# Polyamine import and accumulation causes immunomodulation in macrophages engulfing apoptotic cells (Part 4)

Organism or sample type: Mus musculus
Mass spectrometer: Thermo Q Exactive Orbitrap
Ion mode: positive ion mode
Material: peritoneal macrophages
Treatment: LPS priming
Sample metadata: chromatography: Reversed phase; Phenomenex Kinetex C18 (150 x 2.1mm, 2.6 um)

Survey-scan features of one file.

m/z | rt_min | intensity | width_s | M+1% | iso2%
82.053 | 3.53 | 2.6e5 | 9 | - | -
84.032 | 3.53 | 8.0e4 | 7 | - | -
130.097 | 3.53 | 3.1e4 | 3 | - | -
89.035 | 3.53 | 3.0e4 | 8 | - | -
169.072 | 3.53 | 2.1e4 | 24 | - | -
164.069 | 3.53 | 2.0e4 | 9 | - | -
74.061 | 3.54 | 6.6e5 | 5 | - | -
154.061 | 3.54 | 2.2e5 | 35 | - | -
413.265 | 3.54 | 1.4e5 | 2 | 23 | -
391.283 | 3.54 | 1.0e5 | 3 | - | -
86.037 | 3.54 | 7.5e4 | 2 | - | -
436.341 | 3.54 | 2.4e4 | 2 | - | -
83.082 | 3.54 | 2.2e4 | 4 | - | -
178.097 | 3.54 | 2.0e4 | 13 | - | -
124.082 | 3.54 | 1.2e5 | 8 | - | -
144.102 | 3.54 | 2.4e4 | 32 | - | -
142.122 | 3.54 | 2.3e4 | 5 | - | -
725.555 | 3.54 | 2.0e4 | 2 | - | -
172.071 | 3.55 | 7.3e4 | 17 | - | -
141.066 | 3.55 | 1.9e5 | 30 | - | -
86.037 | 3.55 | 7.2e4 | 3 | - | -
83.070 | 3.55 | 4.5e4 | 7 | - | -
118.069 | 3.55 | 4.3e4 | 8 | - | -
98.097 | 3.55 | 4.3e4 | 6 | - | -
116.054 | 3.55 | 3.2e4 | 20 | - | -
114.043 | 3.55 | 3.2e4 | 13 | - | -
186.087 | 3.55 | 3.1e4 | 17 | - | -
213.146 | 3.55 | 2.9e4 | 61 | - | -
129.029 | 3.55 | 2.5e4 | 13 | - | -
119.045 | 3.55 | 2.3e4 | 9 | - | -
254.823 | 3.55 | 2.3e4 | 3 | - | -
83.065 | 3.56 | 9.5e4 | 3 | - | -
85.043 | 3.56 | 6.5e4 | 3 | - | -
199.990 | 3.56 | 3.8e4 | 4 | - | -
65.020 | 3.56 | 3.4e4 | 8 | - | -
83.082 | 3.56 | 3.3e4 | 6 | - | -
179.063 | 3.56 | 2.3e4 | 4 | - | -
100.059 | 3.57 | 1.1e5 | 3 | - | -
96.045 | 3.57 | 2.5e4 | 25 | - | -
89.060 | 3.57 | 1.9e4 | 4 | - | -
133.063 | 3.57 | 4.0e4 | 12 | - | -
70.029 | 3.57 | 2.6e4 | 34 | - | -
149.090 | 3.57 | 2.3e4 | 5 | - | -
366.372 | 3.58 | 2.2e4 | 5 | - | -
82.053 | 3.58 | 2.1e5 | 1 | - | -
112.051 | 3.59 | 1.1e6 | 9 | - | -
239.133 | 3.59 | 1.9e4 | 2 | - | -
95.061 | 3.60 | 1.5e6 | 5 | - | -
98.072 | 3.60 | 1.2e6 | 15 | - | -
138.066 | 3.60 | 1.2e6 | 10 | 5 | 7
117.066 | 3.60 | 1.1e6 | 16 | - | -
72.045 | 3.60 | 1.1e6 | 6 | - | -
123.079 | 3.60 | 1.1e6 | 27 | - | -
68.050 | 3.60 | 9.2e5 | 8 | - | -
96.056 | 3.60 | 7.9e5 | 18 | - | -
115.050 | 3.60 | 7.1e5 | 13 | - | -
110.072 | 3.60 | 6.9e5 | 9 | - | -
121.064 | 3.60 | 6.9e5 | 13 | - | -
137.082 | 3.60 | 6.2e5 | 35 | - | -
136.087 | 3.60 | 5.2e5 | 9 | - | -
161.082 | 3.60 | 5.1e5 | 3 | 7 | -
90.055 | 3.60 | 4.9e5 | 13 | - | -
74.048 | 3.60 | 4.9e5 | 17 | - | -
84.056 | 3.60 | 4.3e5 | 17 | 7 | -
165.077 | 3.60 | 4.1e5 | 13 | 8 | -
152.082 | 3.60 | 4.0e5 | 13 | 7 | -
139.074 | 3.60 | 3.9e5 | 10 | 16 | -
123.055 | 3.60 | 3.9e5 | 35 | - | -
197.103 | 3.60 | 3.8e5 | 33 | 13 | -
156.077 | 3.60 | 3.8e5 | 13 | - | -
94.053 | 3.60 | 3.6e5 | 18 | 7 | -
120.056 | 3.60 | 3.5e5 | 13 | - | -
118.050 | 3.60 | 3.4e5 | 30 | - | -
154.097 | 3.60 | 3.3e5 | 30 | - | -
69.046 | 3.60 | 3.0e5 | 35 | - | -
87.056 | 3.60 | 3.0e5 | 30 | - | -
126.066 | 3.60 | 2.9e5 | 17 | - | -
112.087 | 3.60 | 2.9e5 | 29 | - | -
135.079 | 3.60 | 2.8e5 | 18 | - | -
142.061 | 3.60 | 2.6e5 | 17 | 8 | -
112.063 | 3.60 | 2.6e5 | 13 | - | -
111.056 | 3.60 | 2.6e5 | 13 | - | -
107.061 | 3.60 | 2.5e5 | 9 | - | -
143.081 | 3.60 | 2.5e5 | 29 | - | -
108.056 | 3.60 | 2.4e5 | 9 | - | -
153.089 | 3.60 | 2.3e5 | 21 | - | -
177.113 | 3.60 | 2.2e5 | 28 | - | -
114.066 | 3.60 | 2.1e5 | 13 | - | -
96.069 | 3.60 | 2.1e5 | 15 | - | -
148.087 | 3.60 | 2.1e5 | 18 | - | -
128.058 | 3.60 | 2.1e5 | 29 | - | -
97.040 | 3.60 | 2.1e5 | 18 | - | -
129.066 | 3.60 | 2.0e5 | 17 | - | -
73.040 | 3.60 | 1.8e5 | 2 | - | -
127.050 | 3.60 | 1.6e5 | 23 | - | -
98.048 | 3.60 | 1.6e5 | 17 | - | -
123.067 | 3.60 | 1.5e5 | 7 | - | -
134.071 | 3.60 | 1.5e5 | 3 | - | -
73.053 | 3.60 | 1.5e5 | 2 | - | -
133.061 | 3.60 | 1.5e5 | 17 | - | -
82.042 | 3.60 | 1.4e5 | 18 | - | -
202.108 | 3.60 | 1.3e5 | 23 | - | -
116.058 | 3.60 | 1.3e5 | 2 | - | -
151.098 | 3.60 | 1.3e5 | 5 | - | -
200.093 | 3.60 | 1.3e5 | 13 | - | -
150.090 | 3.60 | 1.3e5 | 5 | - | -
160.074 | 3.60 | 1.3e5 | 17 | - | -
177.077 | 3.60 | 1.3e5 | 8 | - | -
218.103 | 3.60 | 1.2e5 | 3 | - | -
97.064 | 3.60 | 1.2e5 | 17 | - | -
176.105 | 3.60 | 1.2e5 | 3 | - | -
150.066 | 3.60 | 1.1e5 | 8 | - | -
175.097 | 3.60 | 1.1e5 | 13 | - | -
136.050 | 3.60 | 1.1e5 | 3 | - | -
135.066 | 3.60 | 1.1e5 | 11 | - | -
70.066 | 3.60 | 1.0e5 | 4 | - | -
149.094 | 3.60 | 1.0e5 | 13 | - | -
168.076 | 3.60 | 9.6e4 | 2 | - | -
79.030 | 3.60 | 9.4e4 | 5 | - | -
191.092 | 3.60 | 9.3e4 | 13 | - | -
220.119 | 3.60 | 9.1e4 | 21 | - | -
101.047 | 3.60 | 8.9e4 | 7 | - | -
147.066 | 3.60 | 8.9e4 | 2 | - | -
114.055 | 3.60 | 8.8e4 | 23 | - | -
181.108 | 3.60 | 8.8e4 | 12 | - | -
181.072 | 3.60 | 8.3e4 | 1 | - | -
166.061 | 3.60 | 8.2e4 | 13 | - | -
160.096 | 3.60 | 8.1e4 | 34 | - | -
109.040 | 3.60 | 8.1e4 | 4 | - | -
178.085 | 3.60 | 8.0e4 | 9 | - | -
180.076 | 3.60 | 7.4e4 | 17 | - | -
180.089 | 3.60 | 7.4e4 | 2 | - | -
182.092 | 3.60 | 7.1e4 | 2 | - | -
174.090 | 3.60 | 7.0e4 | 29 | - | -
198.087 | 3.60 | 6.9e4 | 10 | - | -
157.060 | 3.60 | 6.9e4 | 2 | - | -
195.087 | 3.60 | 6.8e4 | 5 | - | -
176.093 | 3.60 | 6.6e4 | 11 | - | -
145.061 | 3.60 | 6.5e4 | 13 | - | -
151.074 | 3.60 | 6.3e4 | 5 | - | -
126.079 | 3.60 | 6.2e4 | 18 | - | -
151.061 | 3.60 | 6.1e4 | 3 | - | -
89.071 | 3.60 | 5.9e4 | 17 | - | -
153.077 | 3.60 | 5.6e4 | 8 | - | -
93.045 | 3.60 | 5.5e4 | 5 | - | -
165.089 | 3.60 | 5.3e4 | 15 | - | -
211.082 | 3.60 | 5.2e4 | 7 | - | -
111.079 | 3.60 | 5.2e4 | 17 | - | -
132.055 | 3.60 | 5.1e4 | 4 | - | -
104.035 | 3.60 | 5.0e4 | 19 | - | -
183.087 | 3.60 | 5.0e4 | 3 | - | -
174.112 | 3.60 | 5.0e4 | 29 | - | -
193.071 | 3.60 | 4.9e4 | 9 | - | -
108.068 | 3.60 | 4.7e4 | 13 | - | -
128.071 | 3.60 | 4.6e4 | 30 | - | -
180.100 | 3.60 | 4.6e4 | 3 | - | -
206.103 | 3.60 | 4.5e4 | 5 | - | -
167.100 | 3.60 | 4.3e4 | 11 | - | -
188.092 | 3.60 | 4.2e4 | 5 | - | -
116.046 | 3.60 | 3.9e4 | 5 | - | -
204.087 | 3.60 | 3.9e4 | 2 | - | -
167.056 | 3.60 | 3.8e4 | 2 | - | -
178.108 | 3.60 | 3.8e4 | 8 | - | -
127.074 | 3.60 | 3.7e4 | 6 | - | -
184.071 | 3.60 | 3.7e4 | 12 | - | -
128.045 | 3.60 | 3.6e4 | 3 | - | -
125.058 | 3.60 | 3.4e4 | 11 | - | -
173.082 | 3.60 | 3.3e4 | 5 | - | -
106.050 | 3.60 | 3.2e4 | 6 | - | -
114.079 | 3.60 | 3.2e4 | 5 | - | -
141.053 | 3.60 | 3.1e4 | 13 | - | -
133.051 | 3.60 | 3.1e4 | 12 | - | -
80.038 | 3.60 | 3.1e4 | 5 | - | -
189.077 | 3.60 | 2.9e4 | 3 | - | -
220.082 | 3.60 | 2.9e4 | 11 | - | -
207.087 | 3.60 | 2.8e4 | 17 | - | -
109.064 | 3.60 | 2.7e4 | 8 | - | -
214.108 | 3.60 | 2.6e4 | 3 | - | -
174.077 | 3.60 | 2.4e4 | 2 | - | -
155.069 | 3.60 | 2.3e4 | 22 | - | -
176.081 | 3.60 | 2.2e4 | 3 | - | -
164.094 | 3.60 | 1.9e4 | 5 | - | -
75.056 | 3.60 | 6.3e5 | 17 | - | -
125.035 | 3.60 | 2.8e4 | 14 | - | -
79.042 | 3.60 | 2.6e4 | 21 | - | -
158.092 | 3.62 | 1.2e5 | 3 | - | -
92.035 | 3.62 | 1.1e5 | 7 | - | -
156.040 | 3.62 | 1.1e5 | 7 | - | -
116.082 | 3.62 | 9.0e4 | 12 | - | -
86.037 | 3.62 | 7.0e4 | 2 | - | -
158.056 | 3.62 | 4.5e4 | 1 | - | -
67.030 | 3.62 | 4.3e4 | 15 | - | -
155.101 | 3.62 | 2.8e4 | 11 | - | -
127.070 | 3.62 | 2.1e4 | 4 | - | -
113.067 | 3.63 | 6.1e4 | 6 | - | -
155.129 | 3.63 | 4.4e4 | 17 | - | -
123.972 | 3.63 | 4.1e4 | 10 | - | -
170.093 | 3.63 | 3.7e4 | 6 | - | -
160.079 | 3.63 | 2.9e4 | 13 | - | -
234.169 | 3.63 | 2.4e4 | 10 | - | -
